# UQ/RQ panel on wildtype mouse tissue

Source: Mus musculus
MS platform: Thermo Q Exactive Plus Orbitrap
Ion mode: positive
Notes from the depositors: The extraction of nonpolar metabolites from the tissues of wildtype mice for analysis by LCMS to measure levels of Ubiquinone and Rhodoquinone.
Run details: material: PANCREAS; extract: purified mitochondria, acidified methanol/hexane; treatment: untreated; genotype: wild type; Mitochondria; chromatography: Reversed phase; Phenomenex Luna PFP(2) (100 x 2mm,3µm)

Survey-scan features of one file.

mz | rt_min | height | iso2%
906.260 | 8.33 | 3.7e5 | 79
909.260 | 8.34 | 1.6e5 | -
615.587 | 8.39 | 8.3e4 | -
615.572 | 8.41 | 8.6e4 | -
615.587 | 8.42 | 8.5e4 | -
615.573 | 8.46 | 8.9e4 | -
615.573 | 8.50 | 8.7e4 | -
615.573 | 8.53 | 9.1e4 | -
615.586 | 8.54 | 8.3e4 | -
615.573 | 8.56 | 8.8e4 | -
615.572 | 8.61 | 8.9e4 | -
615.573 | 8.65 | 8.9e4 | -
615.586 | 8.70 | 8.5e4 | -
615.573 | 8.72 | 8.7e4 | -
615.586 | 8.75 | 8.9e4 | -
615.573 | 8.77 | 8.9e4 | -
615.585 | 8.81 | 9.3e4 | -
615.573 | 8.88 | 8.7e4 | -
615.573 | 9.00 | 9.0e4 | -
615.573 | 9.70 | 1.2e5 | -
696.433 | 9.70 | 1.1e5 | -
608.387 | 9.70 | 2.9e5 | -
652.413 | 9.70 | 1.7e5 | -
786.502 | 9.70 | 1.2e5 | -
613.342 | 9.70 | 1.1e5 | -
738.509 | 9.71 | 5.4e5 | -
772.516 | 9.71 | 2.0e5 | -
780.570 | 9.71 | 9.7e4 | -
773.535 | 9.71 | 8.9e4 | -
790.642 | 9.71 | 6.3e5 | -
891.540 | 9.71 | 3.5e5 | -
834.605 | 9.71 | 1.2e5 | -
768.555 | 9.71 | 1.2e5 | -
714.510 | 9.71 | 1.2e5 | -
791.632 | 9.71 | 1.1e5 | -
929.560 | 9.71 | 1.0e5 | -
752.546 | 9.71 | 9.8e4 | -
776.557 | 9.71 | 9.8e4 | -
839.652 | 9.71 | 9.0e4 | -
791.538 | 9.71 | 8.5e4 | -
770.578 | 9.71 | 8.1e4 | -
817.081 | 9.71 | 8.1e4 | -
816.665 | 9.71 | 1.5e5 | -
815.660 | 9.71 | 9.1e4 | -
926.758 | 9.72 | 1.9e5 | 20
890.528 | 9.72 | 1.0e5 | -
863.499 | 9.72 | 8.4e4 | -
947.564 | 9.72 | 4.2e5 | 36
820.445 | 9.72 | 1.3e5 | -
963.568 | 9.73 | 1.0e5 | 41
950.581 | 9.73 | 8.5e4 | -
900.742 | 9.74 | 4.8e5 | 20
869.484 | 9.74 | 1.4e5 | -
787.631 | 9.74 | 9.1e4 | -
857.960 | 9.74 | 8.6e4 | -
861.481 | 9.74 | 8.2e4 | -
821.440 | 9.74 | 2.8e5 | 26
946.566 | 9.74 | 2.4e5 | -
870.478 | 9.74 | 1.3e5 | -
774.621 | 9.74 | 8.3e4 | -
847.468 | 9.74 | 1.6e5 | 52
869.998 | 9.74 | 1.3e5 | -
855.486 | 9.74 | 1.3e5 | -
868.998 | 9.74 | 1.1e5 | -
853.474 | 9.74 | 9.1e4 | -
921.534 | 9.74 | 9.0e4 | -
866.005 | 9.74 | 8.9e4 | -
859.435 | 9.74 | 8.8e4 | -
893.962 | 9.74 | 8.5e4 | -
893.461 | 9.75 | 7.6e5 | 29
892.464 | 9.75 | 3.5e5 | -
944.481 | 9.75 | 2.3e5 | -
865.511 | 9.75 | 2.0e5 | -
820.436 | 9.75 | 1.8e5 | -
882.509 | 9.75 | 1.6e5 | 52
857.430 | 9.75 | 1.5e5 | -
864.501 | 9.75 | 1.3e5 | -
846.463 | 9.75 | 1.2e5 | -
931.456 | 9.75 | 1.1e5 | -
868.476 | 9.75 | 9.5e4 | -
845.460 | 9.75 | 8.9e4 | -
908.530 | 9.75 | 8.5e4 | -
627.205 | 9.75 | 8.5e4 | -
746.605 | 9.76 | 2.2e5 | -
943.489 | 9.76 | 1.7e5 | -
758.572 | 9.76 | 9.5e5 | -
814.656 | 9.76 | 1.8e5 | -
834.619 | 9.76 | 1.3e5 | -
786.624 | 9.76 | 2.0e5 | -
722.512 | 9.77 | 8.8e5 | -
747.610 | 9.78 | 1.0e5 | -
808.577 | 9.78 | 1.0e5 | -
764.519 | 9.78 | 4.7e6 | -
723.516 | 9.78 | 4.0e5 | -
814.647 | 9.78 | 1.4e5 | -
624.506 | 9.78 | 1.4e5 | -
793.554 | 9.78 | 8.6e4 | -
834.597 | 9.78 | 1.0e5 | -
874.489 | 9.79 | 1.8e5 | -
916.453 | 9.79 | 1.1e5 | -
836.544 | 9.79 | 8.2e6 | -
651.534 | 9.79 | 8.6e5 | -
971.443 | 9.80 | 1.3e5 | 105
623.503 | 9.80 | 3.1e5 | -
839.546 | 9.80 | 3.6e5 | -
915.463 | 9.80 | 1.4e5 | -
653.543 | 9.80 | 1.4e5 | -
890.635 | 9.80 | 2.4e5 | -
968.496 | 9.80 | 1.3e5 | -
816.680 | 9.80 | 1.2e5 | -
914.459 | 9.81 | 1.1e5 | -
857.404 | 9.81 | 8.2e4 | -
966.488 | 9.81 | 8.9e4 | -
970.499 | 9.81 | 9.3e4 | -
994.519 | 9.82 | 1.2e5 | 97
852.492 | 9.82 | 8.7e4 | -
913.456 | 9.82 | 1.7e5 | -
891.640 | 9.82 | 1.4e5 | -
940.466 | 9.82 | 8.2e4 | -
942.484 | 9.82 | 1.8e5 | -
880.497 | 9.82 | 1.1e5 | -
890.465 | 9.83 | 4.0e5 | -
885.541 | 9.83 | 8.7e4 | -
856.405 | 9.83 | 8.0e4 | -
655.564 | 9.83 | 9.1e4 | 17
878.513 | 9.84 | 1.5e5 | -
939.471 | 9.84 | 8.1e4 | -
891.470 | 9.84 | 2.3e5 | -
844.474 | 9.85 | 8.5e4 | -
879.516 | 9.85 | 8.1e4 | -
941.484 | 9.85 | 2.8e5 | -
854.404 | 9.85 | 1.4e5 | -
926.433 | 9.85 | 1.1e5 | -
944.513 | 9.85 | 9.6e4 | -
814.550 | 9.86 | 1.4e5 | -
880.485 | 9.90 | 8.6e4 | -
786.612 | 9.92 | 9.9e4 | -
786.503 | 9.94 | 1.5e5 | -
791.544 | 9.95 | 1.1e6 | -
790.535 | 9.98 | 2.1e6 | -
902.571 | 9.98 | 9.5e4 | -
946.578 | 10.01 | 2.1e5 | -
920.565 | 10.01 | 1.1e5 | 17
780.554 | 10.01 | 1.6e5 | -
863.558 | 10.02 | 8.1e4 | -
881.509 | 10.02 | 3.4e5 | 19
756.552 | 10.02 | 1.2e5 | -
770.499 | 10.02 | 1.0e5 | -
909.545 | 10.02 | 6.8e5 | 25
786.490 | 10.02 | 4.8e5 | -
880.498 | 10.02 | 3.1e5 | -
813.542 | 10.02 | 3.1e5 | -
834.500 | 10.02 | 2.2e5 | -
931.527 | 10.02 | 2.1e5 | -
878.591 | 10.02 | 1.6e5 | -
808.468 | 10.02 | 1.6e5 | -
806.570 | 10.02 | 1.2e5 | -
907.512 | 10.02 | 1.1e5 | -
858.524 | 10.02 | 1.0e6 | 22
903.479 | 10.02 | 1.2e5 | -
902.487 | 10.03 | 8.6e4 | -
862.549 | 10.03 | 1.4e5 | -
771.507 | 10.04 | 9.8e4 | -
800.551 | 10.06 | 1.3e5 | -
826.570 | 10.06 | 2.4e5 | -
874.494 | 10.06 | 1.7e5 | -
925.516 | 10.07 | 1.1e5 | -
786.611 | 10.12 | 1.1e5 | -
814.648 | 10.16 | 9.2e4 | -
600.508 | 10.24 | 1.2e5 | -
774.551 | 10.26 | 9.4e4 | -
741.526 | 10.27 | 1.2e6 | -
740.523 | 10.28 | 2.7e6 | -
790.556 | 10.32 | 1.6e6 | -
814.670 | 10.35 | 1.0e5 | -
814.668 | 10.47 | 9.4e4 | -
749.529 | 10.48 | 7.8e5 | -
748.526 | 10.56 | 1.6e6 | -
814.668 | 10.56 | 1.1e5 | -
814.667 | 10.66 | 8.9e4 | -
814.645 | 10.72 | 8.5e4 | -
816.680 | 10.72 | 9.1e4 | -
814.668 | 10.80 | 9.0e4 | -
814.644 | 10.81 | 8.8e4 | -
890.442 | 10.90 | 8.9e4 | -
890.465 | 10.93 | 8.0e4 | -
814.668 | 10.97 | 8.2e4 | -
892.454 | 10.98 | 1.3e5 | -
943.483 | 10.99 | 1.0e5 | -
894.460 | 11.00 | 9.0e4 | -
893.458 | 11.00 | 9.8e4 | -
814.669 | 11.02 | 8.2e4 | -
814.668 | 11.17 | 9.3e4 | -
814.669 | 11.27 | 8.5e4 | -
814.645 | 11.31 | 8.7e4 | -
816.675 | 11.36 | 8.6e4 | -
814.668 | 11.47 | 9.4e4 | -
